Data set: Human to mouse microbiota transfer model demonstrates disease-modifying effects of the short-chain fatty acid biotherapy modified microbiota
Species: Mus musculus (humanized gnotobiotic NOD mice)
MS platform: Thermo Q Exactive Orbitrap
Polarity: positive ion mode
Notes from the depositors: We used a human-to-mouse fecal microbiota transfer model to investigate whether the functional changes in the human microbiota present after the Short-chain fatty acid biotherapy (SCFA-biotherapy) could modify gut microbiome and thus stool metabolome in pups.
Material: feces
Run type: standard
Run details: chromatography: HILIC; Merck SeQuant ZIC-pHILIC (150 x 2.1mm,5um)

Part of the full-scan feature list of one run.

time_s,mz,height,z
273,195.124,3.4e5,-
274,190.144,3.1e5,-
274,152.128,2.9e5,-
275,230.175,6.5e5,-
275,157.086,3.4e5,-
275,155.071,3.1e5,-
275,241.107,2.7e5,-
275,168.066,2.4e5,-
276,197.081,5.4e5,-
276,195.101,3.6e5,-
277,173.118,5.9e5,-
277,254.956,3.4e5,-
278,140.060,4.2e5,-
278,153.055,3.1e5,-
278,278.121,3.2e5,-
279,158.118,6.4e5,-
279,155.082,4.6e5,-
279,177.128,3.8e5,-
280,139.018,2.8e5,-
280,116.071,2.4e5,-
281,701.494,3.9e5,-
282,277.199,4.0e5,-
282,113.090,2.2e5,-
283,97.991,2.9e5,-
283,120.045,2.2e5,-
284,146.118,3.0e5,-
285,224.128,4.1e5,-
286,250.119,3.9e5,-
286,144.075,3.3e5,-
286,254.963,2.5e5,-
287,331.254,3.4e5,-
288,197.099,4.6e5,-
288,453.311,3.4e5,-
288,255.173,3.0e5,-
288,278.160,2.3e5,-
289,174.092,3.5e5,-
289,121.028,2.7e5,-
289,179.128,2.5e5,-
290,174.087,6.7e5,-
290,255.021,6.6e5,-
290,174.125,5.4e5,-
290,138.075,4.7e5,-
290,224.043,4.4e5,-
290,227.678,4.1e5,-
290,391.182,3.8e5,-
290,118.086,3.4e5,-
290,169.123,1.7e5,-
290,236.085,2.6e5,-
291,375.182,2.5e5,-
291,212.069,2.1e5,-
292,413.164,3.5e5,-
292,313.176,3.2e5,-
292,89.071,1.9e5,-
293,174.138,6.6e5,-
293,300.218,4.7e5,-
293,287.118,3.6e5,-
293,144.074,2.1e5,-
294,257.062,6.6e5,-
294,174.134,5.3e5,-
294,324.041,4.8e5,-
294,241.155,3.8e5,-
294,497.338,2.6e5,-
295,259.165,7.2e5,-
295,189.076,5.5e5,-
296,195.102,2.2e5,-
297,198.149,5.8e5,-
297,216.160,5.7e5,-
297,91.075,4.7e5,-
297,206.120,4.3e5,-
297,208.097,3.9e5,-
297,202.922,2.1e5,-
297,116.071,1.8e5,-
297,163.133,1.7e5,-
298,195.066,3.7e5,-
298,288.150,3.2e5,-
298,318.901,2.7e5,-
299,234.918,7.2e5,-
299,258.113,2.5e5,-
299,462.148,2.2e5,-
299,244.155,1.7e5,-
300,276.728,7.2e5,-
300,401.135,4.0e5,-
300,274.911,3.9e5,-
300,216.196,3.6e5,-
300,177.055,3.0e5,-
300,166.050,2.5e5,-
301,126.092,4.8e5,-
301,125.096,3.7e5,-
301,115.054,2.4e5,-
301,113.090,2.0e5,-
301,112.076,1.6e5,-
302,115.076,6.4e5,-
302,475.325,3.2e5,-
302,181.085,2.4e5,-
302,158.082,2.2e5,-
302,117.057,1.7e5,-
303,171.102,6.5e5,-
303,177.103,5.4e5,-
303,181.048,5.0e5,-
303,284.097,4.8e5,-
303,144.102,4.4e5,-
303,201.113,3.6e5,-
303,154.087,3.6e5,-
303,153.055,3.6e5,-
303,139.112,2.0e5,-
304,132.081,7.0e5,-
304,413.289,6.6e5,2
304,175.060,6.0e5,-
304,177.112,6.0e5,-
304,228.064,5.4e5,-
304,285.132,5.3e5,-
304,187.097,5.0e5,-
304,138.113,4.7e5,-
304,222.077,4.7e5,-
304,227.128,4.5e5,-
304,257.150,4.2e5,-
304,616.429,3.8e5,-
304,89.060,3.7e5,-
304,299.149,3.7e5,-
304,321.131,3.6e5,-
304,179.107,3.3e5,-
304,199.097,3.3e5,-
304,160.134,2.8e5,-
304,263.069,2.6e5,-
304,246.134,2.6e5,-
304,142.123,2.2e5,-
304,204.088,7.4e5,-
304,133.086,7.4e5,-
304,204.109,7.0e5,-
304,261.121,6.9e5,-
304,228.123,6.3e5,-
304,194.106,6.2e5,-
304,186.113,6.1e5,-
304,123.081,6.0e5,-
304,184.134,5.7e5,-
304,235.118,5.6e5,-
304,151.097,4.9e5,-
304,155.071,4.8e5,-
304,426.193,4.7e5,-
304,173.081,4.5e5,-
304,252.145,4.4e5,-
304,475.096,4.2e5,-
304,157.086,4.1e5,-
304,138.092,3.9e5,-
304,206.082,3.8e5,-
304,240.143,3.5e5,-
304,211.085,3.0e5,-
304,621.077,2.9e5,-
304,117.091,2.8e5,-
304,163.123,2.7e5,-
304,161.108,2.7e5,-
304,387.204,2.3e5,-
304,111.044,1.9e5,-
305,160.076,6.9e5,-
305,172.076,5.0e5,-
305,223.105,4.6e5,-
305,153.091,4.0e5,-
305,142.087,3.4e5,-
305,238.165,3.2e5,-
305,134.060,2.5e5,-
305,103.075,2.5e5,-
306,130.086,5.4e5,-
306,165.103,4.7e5,-
306,236.128,4.5e5,-
306,95.060,3.9e5,-
306,334.155,3.7e5,-
306,227.188,2.7e5,-
306,128.071,2.4e5,-
307,170.118,4.7e5,-
307,172.117,3.4e5,-
307,143.073,3.4e5,-
308,136.057,3.2e5,-
308,204.045,2.9e5,-
309,162.055,7.3e5,-
309,204.202,4.3e5,-
310,114.063,5.4e5,-
310,139.019,4.0e5,-
311,349.265,5.0e5,-
311,97.992,3.8e5,-
315,123.056,4.7e5,-
316,118.065,6.3e5,-
316,250.119,4.0e5,-
319,373.257,5.3e5,-
320,91.054,4.1e5,-
321,240.143,6.6e5,-
324,92.043,5.8e5,-
325,172.097,6.3e5,-
325,97.992,5.2e5,-
330,161.071,6.3e5,-
334,174.113,5.5e5,-
334,217.107,5.4e5,-
340,205.097,3.5e5,-
342,215.073,4.9e5,-
343,95.061,3.7e5,-
344,400.245,7.2e5,-
344,152.071,4.5e5,-
344,207.160,4.4e5,-
345,284.295,6.5e5,-
345,302.324,3.2e5,-
347,137.110,7.4e5,-
347,176.091,4.0e5,-
348,325.291,5.3e5,-
348,305.179,4.1e5,-
348,380.901,3.7e5,-
348,231.077,3.6e5,-
349,147.055,5.3e5,-
349,97.992,3.2e5,-
349,88.076,3.1e5,-
350,187.087,5.6e5,-
351,137.095,5.6e5,-
351,89.060,4.1e5,-
351,164.124,3.3e5,-
351,128.071,2.7e5,-
351,302.288,2.6e5,-
351,125.060,2.2e5,-
352,164.147,4.3e5,-
352,183.102,1.7e5,-
353,164.036,4.0e5,-
353,128.949,2.5e5,-
354,164.041,5.1e5,-
354,453.312,2.5e5,-
354,111.064,2.2e5,-
355,89.071,1.5e5,-
356,161.096,2.9e5,-
356,173.080,1.6e5,-
357,166.050,2.1e5,-
357,380.876,2.0e5,-
358,102.091,6.2e5,-
358,130.087,2.9e5,-
358,401.248,2.0e5,-
358,116.071,2.0e5,-
359,148.076,5.6e5,-
359,174.056,2.3e5,-
359,177.128,1.6e5,-
360,213.056,2.1e5,-
360,319.896,1.8e5,-
360,277.181,1.7e5,-
360,163.086,1.6e5,-
360,242.139,1.5e5,-
361,121.051,3.8e5,-
361,234.186,2.0e5,-
362,137.057,3.2e5,-
362,184.920,3.1e5,-
362,149.118,2.3e5,-
362,222.150,2.2e5,-
362,162.930,2.0e5,-
362,184.145,1.6e5,-
363,162.078,3.7e5,-
363,390.260,2.0e5,-
363,212.937,2.1e5,-
363,158.082,2.1e5,-
363,159.066,1.5e5,-
363,153.111,1.4e5,-
363,107.967,1.3e5,-
364,147.098,2.2e5,-
365,679.573,1.9e5,-
366,120.043,6.3e5,-
366,162.055,2.7e5,-
366,304.315,2.4e5,-
366,186.125,1.7e5,-
366,142.123,1.6e5,-
367,274.936,1.4e5,-
368,313.177,2.9e5,-
368,154.087,1.6e5,-
368,195.102,1.5e5,-
369,149.070,4.7e5,-
369,290.885,1.7e5,-
370,268.894,1.5e5,-
370,357.283,1.2e5,-
371,198.186,1.9e5,-
371,296.052,1.9e5,-
372,319.896,1.8e5,-
372,90.091,1.2e5,-
373,164.039,7.3e5,-
374,405.200,3.0e5,-
374,178.135,2.4e5,-
374,144.066,1.5e5,-
375,147.086,1.9e5,-
375,239.150,1.8e5,-
376,188.093,3.8e5,-
376,163.086,3.4e5,-
376,113.071,2.9e5,-
376,613.417,1.3e5,-
376,102.128,1.1e5,-
377,166.094,4.8e5,-
377,257.150,3.9e5,-
377,177.055,2.1e5,-
378,383.218,5.9e5,-
378,229.061,5.8e5,-
378,164.146,5.8e5,-
378,86.060,2.3e5,-
378,111.055,1.7e5,-
378,107.967,1.5e5,-
378,93.032,1.5e5,-
379,161.097,2.2e5,-
379,100.112,2.1e5,-
379,149.118,1.8e5,-
379,332.186,1.6e5,-
379,226.108,1.5e5,-
379,122.059,1.3e5,-
379,358.919,1.3e5,-
381,296.052,1.7e5,-
382,155.082,3.9e5,-
382,164.128,3.1e5,-
382,119.035,1.9e5,-
382,402.883,1.6e5,-
382,220.134,1.4e5,-
382,142.123,1.2e5,-
383,163.076,5.2e5,-
383,207.102,1.5e5,-
384,212.937,1.9e5,-
384,698.544,1.4e5,-
384,285.298,1.4e5,-
385,183.103,1.4e5,-
386,136.022,2.1e5,-
386,128.948,1.8e5,-
386,401.248,1.7e5,-
386,137.077,1.7e5,-
386,118.065,9.2e4,-
387,242.139,6.0e5,-
387,225.113,5.2e5,-
387,343.307,2.1e5,-
387,262.144,1.3e5,-
387,392.288,1.2e5,-
388,129.103,3.0e5,-
388,342.265,1.9e5,-
389,240.123,1.9e5,-
389,454.381,1.3e5,-
390,360.182,1.2e5,-
391,702.496,3.2e5,-
391,229.181,2.4e5,-
391,209.165,2.3e5,-
391,132.102,1.5e5,-
392,351.752,3.8e5,-
393,90.091,1.7e5,-
394,388.253,3.8e5,-
394,92.043,1.6e5,-
394,131.163,1.5e5,-
395,272.186,3.1e5,-
395,682.521,2.3e5,-
395,319.895,1.7e5,-
396,136.112,5.0e5,-
396,390.261,4.4e5,-
396,472.377,2.6e5,-
397,475.326,5.6e5,-
397,365.207,2.4e5,-
397,163.086,2.2e5,-
397,100.112,2.1e5,-
397,155.119,1.7e5,-
397,107.967,1.6e5,-
397,114.066,1.3e5,-
398,701.494,5.6e5,-
398,162.078,2.6e5,-
398,276.145,2.1e5,-
398,140.082,1.9e5,-
398,212.937,1.7e5,-
398,93.032,1.5e5,-
398,164.151,5.0e5,-
398,172.134,4.2e5,-
398,340.303,3.4e5,-
398,679.573,2.1e5,-
399,252.145,3.7e5,-
399,316.130,3.2e5,-
399,183.064,3.1e5,-
399,128.949,2.3e5,-
400,235.118,3.7e5,-
400,256.166,3.0e5,-
400,261.122,2.5e5,-
400,143.071,2.3e5,-
401,217.108,7.5e5,-
401,413.289,4.7e5,2
401,125.060,2.3e5,-
401,225.066,1.7e5,-
402,277.200,5.7e5,-
402,174.056,5.0e5,-
402,161.081,3.3e5,-
402,299.161,2.8e5,-
402,155.071,2.2e5,-
402,257.092,2.1e5,-
402,127.076,2.1e5,-
403,132.102,2.9e5,-
403,221.093,2.7e5,-
403,241.107,1.6e5,-
403,360.181,1.6e5,-
403,144.066,1.4e5,-
403,256.059,1.3e5,-
404,266.125,3.3e5,-
404,228.123,3.2e5,-
404,203.082,3.1e5,-
404,246.134,2.3e5,-
404,156.986,2.3e5,-
404,189.066,2.2e5,-
404,162.055,2.0e5,-
404,253.924,1.6e5,-
405,443.193,4.0e5,-
405,195.077,3.5e5,-
405,89.071,3.1e5,-
405,134.061,1.6e5,-
405,111.044,1.6e5,-
405,153.103,1.0e5,-
